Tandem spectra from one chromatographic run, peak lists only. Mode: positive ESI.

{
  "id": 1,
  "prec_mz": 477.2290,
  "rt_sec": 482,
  "moz": [103.126,154.122,162.128,163.107,166.089,180.095,191.104,192.008,266.187,285.044,294.169,345.906,372.150,386.197,414.189,415.186,418.186,430.185,432.204,433.211,434.226,475.241],
  "rel_int": [5,5,6,7,8,4,5,4,6,4,23,4,6,7,5,6,5,9,100,12,4,4]
}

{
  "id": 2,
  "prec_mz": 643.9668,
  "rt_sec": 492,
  "moz": [115.056,123.118,141.072,174.085,243.064,298.864,311.952,320.028,344.849,386.995,389.911,429.918,436.019,440.241,446.163,477.013,479.037,501.225,504.777,534.768,600.223,602.015],
  "rel_int": [35,30,29,28,37,27,33,30,30,28,33,34,36,37,36,31,36,30,26,33,45,100]
}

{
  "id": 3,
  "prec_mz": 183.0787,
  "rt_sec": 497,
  "moz": [100.961,114.944,114.968,115.054,116.058,124.993,129.069,129.985,132.090,134.992,135.955,138.965,142.064,155.063,156.076,166.068,167.066,168.069,169.037,169.070,179.026,181.076],
  "rel_int": [7,7,10,100,15,7,13,9,8,6,7,8,46,14,16,16,38,32,7,6,6,7]
}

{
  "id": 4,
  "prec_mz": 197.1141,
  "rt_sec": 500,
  "moz": [99.099,100.081,109.092,114.096,124.086,124.111,125.113,141.140,142.018,152.106,153.063,154.075,154.984,155.080,157.081,162.097,166.952,169.011,169.132,179.068,179.145,180.100],
  "rel_int": [7,16,8,7,7,53,8,26,9,21,11,100,7,8,7,8,9,8,9,6,8,17]
}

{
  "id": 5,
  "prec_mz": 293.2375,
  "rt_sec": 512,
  "moz": [125.073,127.972,130.072,137.069,140.986,163.113,201.926,202.090,203.146,204.144,213.096,219.174,219.934,220.176,221.171,222.002,224.086,234.185,237.115,238.981,240.055,249.165],
  "rel_int": [5,4,6,4,6,7,4,4,4,4,4,100,6,23,5,4,4,6,4,7,4,10]
}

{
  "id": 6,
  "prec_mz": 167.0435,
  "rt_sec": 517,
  "moz": [130.065,132.002,133.014,148.041,149.042,149.986,151.022,152.019],
  "rel_int": [15,18,62,15,14,13,100,15]
}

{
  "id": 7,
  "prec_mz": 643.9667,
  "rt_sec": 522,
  "moz": [155.089,249.084,265.076,271.129,283.025,297.124,315.179,341.046,342.834,363.029,373.876,400.029,421.889,428.808,437.378,445.021,459.953,510.415,544.167,546.735,602.026,639.961],
  "rel_int": [27,25,25,23,25,24,35,22,22,22,22,24,26,25,30,22,22,24,31,28,100,26]
}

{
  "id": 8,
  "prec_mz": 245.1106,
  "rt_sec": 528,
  "moz": [98.058,120.080,120.103,121.086,125.069,126.079,131.049,148.074,153.066,154.073,155.077,172.111,200.110,217.134,218.135,228.103],
  "rel_int": [5,42,5,4,4,3,5,6,15,100,12,24,3,13,3,3]
}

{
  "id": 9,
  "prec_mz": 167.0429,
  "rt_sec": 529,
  "moz": [108.043,120.077,133.013,134.011,141.001,151.024,151.988,152.029],
  "rel_int": [6,5,39,11,5,100,5,10]
}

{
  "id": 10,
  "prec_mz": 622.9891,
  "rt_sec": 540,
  "moz": [269.937,287.946,289.943,291.938,331.953,333.951,351.962,352.945,353.952,373.962,393.968,413.976,415.972,455.986,457.981,475.992,477.990,478.986,540.006,541.008,558.017,559.019],
  "rel_int": [5,4,9,5,10,4,8,4,5,5,21,16,11,16,6,22,38,6,100,13,33,5]
}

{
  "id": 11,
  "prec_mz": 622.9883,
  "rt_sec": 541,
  "moz": [125.989,287.944,289.942,291.936,329.955,331.954,351.960,353.956,393.969,395.967,413.977,415.971,455.987,457.983,475.994,477.989,478.988,540.006,541.009,558.016,559.017],
  "rel_int": [4,4,7,5,4,9,13,5,26,4,16,15,16,10,19,38,6,100,12,32,5]
}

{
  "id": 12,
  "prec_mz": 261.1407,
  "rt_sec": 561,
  "moz": [103.055,105.070,111.059,113.034,113.082,114.043,114.091,115.053,120.080,121.085,129.076,132.082,145.101,164.020,170.107,174.088,188.144,189.143,216.137,226.045,233.165,252.168],
  "rel_int": [25,13,3,13,4,7,20,6,100,12,5,6,3,5,8,3,60,6,19,3,5,4]
}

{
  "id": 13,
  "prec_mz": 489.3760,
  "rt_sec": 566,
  "moz": [103.126,140.068,231.944,253.077,256.999,293.114,294.978,302.950,331.012,389.901,400.328,400.980,409.057,415.962,417.002,426.343,427.344,444.351,445.358,446.354,447.365,469.724],
  "rel_int": [6,6,7,6,6,8,6,6,7,6,6,6,10,6,6,16,7,100,34,14,7,6]
}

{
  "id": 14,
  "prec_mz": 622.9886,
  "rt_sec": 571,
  "moz": [125.992,269.935,274.928,289.944,329.960,331.952,351.960,393.970,395.967,413.978,415.974,455.986,457.984,475.991,477.988,478.987,540.005,541.007,558.017],
  "rel_int": [6,7,6,8,5,13,12,24,7,16,13,20,7,27,43,6,100,14,33]
}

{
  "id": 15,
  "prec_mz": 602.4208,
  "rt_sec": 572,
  "moz": [111.080,132.987,138.087,197.148,209.069,223.148,251.152,297.926,302.091,307.133,311.039,416.837,418.914,449.127,456.022,460.911,461.384,499.289,529.457,541.239,585.425,592.550],
  "rel_int": [15,19,14,20,14,28,100,15,16,18,18,18,20,16,19,14,19,17,15,16,33,22]
}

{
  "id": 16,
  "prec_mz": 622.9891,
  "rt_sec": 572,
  "moz": [287.944,289.940,290.927,311.945,329.954,331.954,351.958,352.942,353.954,373.961,393.969,395.967,413.972,415.969,455.986,457.979,475.991,477.988,540.005,541.008,558.015,559.018],
  "rel_int": [4,7,7,5,5,9,8,5,6,6,22,5,15,16,22,6,23,35,100,10,35,5]
}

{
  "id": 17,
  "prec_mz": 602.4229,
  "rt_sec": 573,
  "moz": [141.130,170.997,175.030,223.068,226.038,229.040,246.000,251.155,293.111,301.039,316.903,335.182,335.869,351.653,382.996,393.891,436.130,440.260,544.128,574.454,585.447,587.010],
  "rel_int": [22,21,26,30,22,25,20,100,21,20,19,19,24,23,19,26,18,27,21,19,42,20]
}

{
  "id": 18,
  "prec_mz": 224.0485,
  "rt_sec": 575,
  "moz": [98.977,116.974,117.075,145.931,146.022,150.076,184.953,191.000,191.980,197.079,207.029,209.007,210.005,212.012,222.177],
  "rel_int": [50,40,36,39,38,45,26,51,25,31,100,78,80,30,26]
}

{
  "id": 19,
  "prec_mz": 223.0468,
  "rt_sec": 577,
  "moz": [118.997,152.948,155.022,161.960,163.064,164.090,178.978,188.984,189.053,191.995,194.998,203.893,207.033,208.032,209.013,210.010,213.090],
  "rel_int": [25,25,24,27,20,31,25,32,25,33,22,23,34,19,100,38,23]
}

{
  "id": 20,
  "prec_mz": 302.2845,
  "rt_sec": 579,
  "moz": [99.044,102.096,103.053,106.087,114.069,186.825,189.178,191.143,197.074,206.953,213.102,215.061,241.269,243.018,258.281,260.051,265.254,277.138,283.241,284.237,284.294,285.294],
  "rel_int": [12,11,11,30,9,10,11,9,13,11,16,12,12,11,24,12,12,12,13,10,100,33]
}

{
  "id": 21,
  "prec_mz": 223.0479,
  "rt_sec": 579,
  "moz": [116.928,182.026,197.133,205.123,207.032,208.091,209.011,223.047],
  "rel_int": [26,27,35,39,86,35,100,36]
}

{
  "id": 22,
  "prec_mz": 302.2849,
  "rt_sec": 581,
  "moz": [95.082,106.089,137.097,178.999,201.113,226.872,226.999,240.267,240.986,245.077,257.099,258.274,258.993,272.078,280.168,283.017,283.265,284.291,286.010,286.938,296.973,300.272],
  "rel_int": [16,32,19,12,16,13,16,16,15,13,15,19,12,13,21,14,15,100,14,12,17,19]
}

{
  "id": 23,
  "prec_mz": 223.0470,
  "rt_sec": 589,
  "moz": [107.047,145.025,151.082,162.965,164.948,165.977,169.112,169.989,190.998,191.024,192.003,192.981,207.033,209.016,210.010,210.985],
  "rel_int": [27,25,31,32,27,23,26,26,93,24,41,37,100,73,59,25]
}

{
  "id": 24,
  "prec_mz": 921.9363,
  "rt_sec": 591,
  "moz": [102.951,253.144,264.011,288.833,316.126,325.166,424.065,484.927,499.072,499.211,507.194,550.994,554.941,569.018,644.021,660.837,678.153,704.804,760.229,761.922,791.168,918.707],
  "rel_int": [48,54,50,66,52,67,75,53,75,48,60,48,56,77,100,53,56,52,58,52,67,77]
}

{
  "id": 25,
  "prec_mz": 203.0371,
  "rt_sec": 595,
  "moz": [97.011,111.019,125.008,140.108,160.035,184.033,185.040,186.047,187.048],
  "rel_int": [4,4,7,3,6,6,96,100,12]
}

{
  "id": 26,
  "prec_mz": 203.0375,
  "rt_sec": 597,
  "moz": [109.008,125.005,125.051,126.009,133.972,137.961,144.065,146.027,146.937,152.067,162.087,163.100,166.903,167.916,169.066,171.021,183.030,184.032,185.041,186.048,187.050,188.048],
  "rel_int": [3,11,3,4,3,3,4,4,3,3,4,6,3,4,3,4,3,3,53,100,18,7]
}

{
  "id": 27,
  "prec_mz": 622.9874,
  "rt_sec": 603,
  "moz": [125.992,269.936,289.941,290.929,331.952,351.961,353.956,373.965,393.967,413.977,415.971,455.988,457.981,475.993,477.989,478.992,540.005,541.006,558.016],
  "rel_int": [4,4,6,4,12,8,6,4,21,17,13,17,6,19,33,5,100,15,34]
}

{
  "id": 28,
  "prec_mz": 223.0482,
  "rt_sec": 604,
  "moz": [115.013,145.066,145.984,153.005,169.032,170.039,177.114,190.999,191.998,192.982,207.030,208.032,209.011,210.011,211.843,211.988],
  "rel_int": [27,16,17,16,38,32,27,27,19,16,91,26,100,26,16,19]
}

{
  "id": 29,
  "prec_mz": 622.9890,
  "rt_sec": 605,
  "moz": [289.940,291.941,331.951,351.960,373.968,393.969,413.977,415.971,455.985,457.984,475.994,477.987,478.989,540.005,541.010,558.018,559.018],
  "rel_int": [5,6,9,7,5,21,17,15,21,8,25,47,5,100,13,35,5]
}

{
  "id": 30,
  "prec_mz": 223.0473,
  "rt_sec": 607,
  "moz": [124.085,129.065,135.085,164.947,171.012,181.980,189.018,191.001,194.991,197.975,207.034,209.012,210.009,212.963,213.002,214.987,216.993],
  "rel_int": [7,6,7,7,7,6,8,31,5,6,100,44,15,6,11,19,11]
}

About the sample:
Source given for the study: Colostethus panamansis
Mass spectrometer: maXis
Study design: Bacterial isolates cultured from the skin of Panamanian rocket frogs were extracted and profiled by LC-MS/MS to map metabolites onto a 3D frog model. Isolates come from dorsal and ventral body regions of four frogs. Controls include an R2A medium blank and pure compounds.
Medium: R2A broth
Setting: dorsal skin
Extract: ethyl acetate
Project: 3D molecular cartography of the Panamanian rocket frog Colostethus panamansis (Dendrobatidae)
